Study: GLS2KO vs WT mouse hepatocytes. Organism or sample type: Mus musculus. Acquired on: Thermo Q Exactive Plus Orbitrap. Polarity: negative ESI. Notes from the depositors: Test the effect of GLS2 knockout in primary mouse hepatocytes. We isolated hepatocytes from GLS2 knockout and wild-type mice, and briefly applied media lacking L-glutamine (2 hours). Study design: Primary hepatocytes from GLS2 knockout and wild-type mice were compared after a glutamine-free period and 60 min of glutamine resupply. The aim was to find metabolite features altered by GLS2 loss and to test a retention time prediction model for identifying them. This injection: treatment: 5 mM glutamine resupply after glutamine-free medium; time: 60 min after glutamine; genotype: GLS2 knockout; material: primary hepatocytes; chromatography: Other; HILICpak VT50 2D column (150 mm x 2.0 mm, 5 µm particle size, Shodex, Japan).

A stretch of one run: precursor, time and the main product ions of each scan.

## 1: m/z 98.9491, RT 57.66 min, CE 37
STRONG [above 50% of base peak]: m/z 98.949
WEAK [below 10%]: m/z 82.954

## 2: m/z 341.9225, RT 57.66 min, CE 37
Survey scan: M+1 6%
STRONG [above 50% of base peak]: m/z 126.905

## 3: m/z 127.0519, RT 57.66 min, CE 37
STRONG [above 50% of base peak]: m/z 126.905

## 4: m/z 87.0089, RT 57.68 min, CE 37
STRONG [above 50% of base peak]: m/z 71.920
MEDIUM [10-50%]: m/z 54.669	55.478	75.265

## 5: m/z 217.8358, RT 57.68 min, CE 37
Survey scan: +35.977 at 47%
STRONG [above 50% of base peak]: m/z 217.836
MEDIUM [10-50%]: m/z 126.905
WEAK [below 10%]: m/z 102.052	136.063	145.182

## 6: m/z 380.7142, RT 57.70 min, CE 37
STRONG [above 50% of base peak]: m/z 126.905
MEDIUM [10-50%]: m/z 380.715

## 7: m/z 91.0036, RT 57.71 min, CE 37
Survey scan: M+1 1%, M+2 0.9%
STRONG [above 50% of base peak]: m/z 72.353
MEDIUM [10-50%]: m/z 54.014	65.862

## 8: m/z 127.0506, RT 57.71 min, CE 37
STRONG [above 50% of base peak]: m/z 126.905

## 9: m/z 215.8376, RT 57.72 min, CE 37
STRONG [above 50% of base peak]: m/z 126.905	215.838
WEAK [below 10%]: m/z 89.007	152.144

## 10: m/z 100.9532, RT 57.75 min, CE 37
STRONG [above 50% of base peak]: m/z 84.951

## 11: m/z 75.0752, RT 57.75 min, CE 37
STRONG [above 50% of base peak]: m/z 72.993

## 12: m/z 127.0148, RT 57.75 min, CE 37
STRONG [above 50% of base peak]: m/z 126.905

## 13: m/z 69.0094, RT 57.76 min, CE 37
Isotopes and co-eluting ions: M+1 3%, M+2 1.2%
STRONG [above 50% of base peak]: m/z 69.009
WEAK [below 10%]: m/z 65.616

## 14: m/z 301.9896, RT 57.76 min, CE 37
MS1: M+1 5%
STRONG [above 50% of base peak]: m/z 126.905
WEAK [below 10%]: m/z 55.134	62.809	63.907	72.102	212.735	254.598

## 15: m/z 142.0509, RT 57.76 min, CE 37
STRONG [above 50% of base peak]: m/z 53.734	79.288	83.668	104.225

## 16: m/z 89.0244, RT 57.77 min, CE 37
STRONG [above 50% of base peak]: m/z 89.024
MEDIUM [10-50%]: m/z 51.360	66.946	72.352
WEAK [below 10%]: m/z 52.325

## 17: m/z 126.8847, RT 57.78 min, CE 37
STRONG [above 50% of base peak]: m/z 126.905
WEAK [below 10%]: m/z 127.052

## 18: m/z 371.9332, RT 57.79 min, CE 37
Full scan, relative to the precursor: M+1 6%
STRONG [above 50% of base peak]: m/z 126.905

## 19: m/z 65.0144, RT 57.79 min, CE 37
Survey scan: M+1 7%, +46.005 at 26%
STRONG [above 50% of base peak]: m/z 65.014
WEAK [below 10%]: m/z 64.007	65.068

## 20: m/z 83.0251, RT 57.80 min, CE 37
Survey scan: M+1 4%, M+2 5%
STRONG [above 50% of base peak]: m/z 83.025
WEAK [below 10%]: m/z 56.072	57.039

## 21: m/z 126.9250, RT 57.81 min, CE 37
STRONG [above 50% of base peak]: m/z 126.905
WEAK [below 10%]: m/z 127.048

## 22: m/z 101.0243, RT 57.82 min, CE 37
STRONG [above 50% of base peak]: m/z 84.951

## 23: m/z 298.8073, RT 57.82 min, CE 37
STRONG [above 50% of base peak]: m/z 126.905
MEDIUM [10-50%]: m/z 71.042	157.188	178.038	182.216

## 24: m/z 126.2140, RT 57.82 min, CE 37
STRONG [above 50% of base peak]: m/z 126.216
MEDIUM [10-50%]: m/z 50.034

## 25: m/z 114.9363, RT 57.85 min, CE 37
STRONG [above 50% of base peak]: m/z 114.936
MEDIUM [10-50%]: m/z 70.836
WEAK [below 10%]: m/z 73.041	87.045

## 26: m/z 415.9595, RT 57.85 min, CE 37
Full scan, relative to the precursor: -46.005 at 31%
STRONG [above 50% of base peak]: m/z 126.905
WEAK [below 10%]: m/z 55.706	65.955	66.675	72.572	74.154	88.149	172.135	222.394	235.524	263.352

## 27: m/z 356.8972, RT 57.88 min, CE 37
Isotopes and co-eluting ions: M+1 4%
STRONG [above 50% of base peak]: m/z 126.905

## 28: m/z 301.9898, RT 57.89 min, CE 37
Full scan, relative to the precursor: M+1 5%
STRONG [above 50% of base peak]: m/z 126.905
WEAK [below 10%]: m/z 102.056

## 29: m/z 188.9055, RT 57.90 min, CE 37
STRONG [above 50% of base peak]: m/z 52.532	65.786	73.992	74.120	109.234	126.905	157.527
MEDIUM [10-50%]: m/z 65.257	117.487	119.221

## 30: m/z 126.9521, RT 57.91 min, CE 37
STRONG [above 50% of base peak]: m/z 126.905

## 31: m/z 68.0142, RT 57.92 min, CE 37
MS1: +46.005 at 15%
STRONG [above 50% of base peak]: m/z 50.003	68.014
WEAK [below 10%]: m/z 53.426

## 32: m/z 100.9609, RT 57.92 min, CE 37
STRONG [above 50% of base peak]: m/z 84.951

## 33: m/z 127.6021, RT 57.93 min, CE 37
STRONG [above 50% of base peak]: m/z 70.085	91.944

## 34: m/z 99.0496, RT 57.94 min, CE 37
STRONG [above 50% of base peak]: m/z 82.954

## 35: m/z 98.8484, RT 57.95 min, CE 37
STRONG [above 50% of base peak]: m/z 82.954

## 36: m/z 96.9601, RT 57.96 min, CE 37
STRONG [above 50% of base peak]: m/z 96.960
WEAK [below 10%]: m/z 50.678	56.403	63.643	72.465	78.959	79.957

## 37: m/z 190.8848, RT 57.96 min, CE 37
STRONG [above 50% of base peak]: m/z 190.885
MEDIUM [10-50%]: m/z 174.890
WEAK [below 10%]: m/z 69.738	74.638	88.912	96.363	179.666	182.494

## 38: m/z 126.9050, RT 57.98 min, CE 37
STRONG [above 50% of base peak]: m/z 126.905

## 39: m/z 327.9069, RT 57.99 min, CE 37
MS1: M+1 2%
STRONG [above 50% of base peak]: m/z 126.905

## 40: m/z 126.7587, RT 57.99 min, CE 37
STRONG [above 50% of base peak]: m/z 126.905
WEAK [below 10%]: m/z 127.049

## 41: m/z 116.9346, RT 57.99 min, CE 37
STRONG [above 50% of base peak]: m/z 73.030	116.935
MEDIUM [10-50%]: m/z 90.010
WEAK [below 10%]: m/z 99.926	101.855

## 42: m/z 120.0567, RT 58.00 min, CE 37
STRONG [above 50% of base peak]: m/z 120.057
WEAK [below 10%]: m/z 109.097	114.117

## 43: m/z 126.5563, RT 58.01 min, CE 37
STRONG [above 50% of base peak]: m/z 126.905
WEAK [below 10%]: m/z 127.048

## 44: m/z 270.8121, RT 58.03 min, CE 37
STRONG [above 50% of base peak]: m/z 126.905
WEAK [below 10%]: m/z 270.813

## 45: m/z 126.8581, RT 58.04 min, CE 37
STRONG [above 50% of base peak]: m/z 126.905

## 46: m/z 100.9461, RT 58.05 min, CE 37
STRONG [above 50% of base peak]: m/z 100.946
WEAK [below 10%]: m/z 84.951

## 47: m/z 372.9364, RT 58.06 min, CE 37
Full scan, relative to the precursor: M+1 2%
STRONG [above 50% of base peak]: m/z 126.905

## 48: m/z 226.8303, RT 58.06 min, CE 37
STRONG [above 50% of base peak]: m/z 99.926	226.831
WEAK [below 10%]: m/z 56.342	67.546	72.334	137.702

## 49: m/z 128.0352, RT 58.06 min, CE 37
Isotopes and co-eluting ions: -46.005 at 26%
STRONG [above 50% of base peak]: m/z 128.035
MEDIUM [10-50%]: m/z 52.785	53.236	53.277	56.679	57.502	59.653	64.591	70.880	90.761

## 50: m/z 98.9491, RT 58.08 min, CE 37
STRONG [above 50% of base peak]: m/z 98.949
WEAK [below 10%]: m/z 71.101	82.954

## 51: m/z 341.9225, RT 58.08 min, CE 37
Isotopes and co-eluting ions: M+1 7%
STRONG [above 50% of base peak]: m/z 126.905
WEAK [below 10%]: m/z 72.353

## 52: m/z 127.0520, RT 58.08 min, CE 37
STRONG [above 50% of base peak]: m/z 126.905
WEAK [below 10%]: m/z 127.049

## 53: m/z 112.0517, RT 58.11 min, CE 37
STRONG [above 50% of base peak]: m/z 112.052
WEAK [below 10%]: m/z 52.788	67.334	68.933	85.493	91.782	93.669	105.445

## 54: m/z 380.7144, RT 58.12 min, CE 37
STRONG [above 50% of base peak]: m/z 126.905
MEDIUM [10-50%]: m/z 380.715

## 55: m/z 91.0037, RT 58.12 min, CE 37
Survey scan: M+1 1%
STRONG [above 50% of base peak]: m/z 54.263	56.215	65.454	65.462	72.690	74.950	87.463

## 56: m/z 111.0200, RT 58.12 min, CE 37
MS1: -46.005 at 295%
STRONG [above 50% of base peak]: m/z 111.020
MEDIUM [10-50%]: m/z 64.444	67.265	80.690	88.585	94.201	99.743

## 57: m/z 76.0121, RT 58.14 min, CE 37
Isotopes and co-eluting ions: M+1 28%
STRONG [above 50% of base peak]: m/z 76.012
MEDIUM [10-50%]: m/z 71.941

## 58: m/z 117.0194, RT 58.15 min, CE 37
STRONG [above 50% of base peak]: m/z 73.030	117.021
MEDIUM [10-50%]: m/z 90.010	91.981	99.926

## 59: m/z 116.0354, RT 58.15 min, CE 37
STRONG [above 50% of base peak]: m/z 89.015
MEDIUM [10-50%]: m/z 97.130	99.958

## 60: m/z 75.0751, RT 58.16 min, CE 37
STRONG [above 50% of base peak]: m/z 72.993
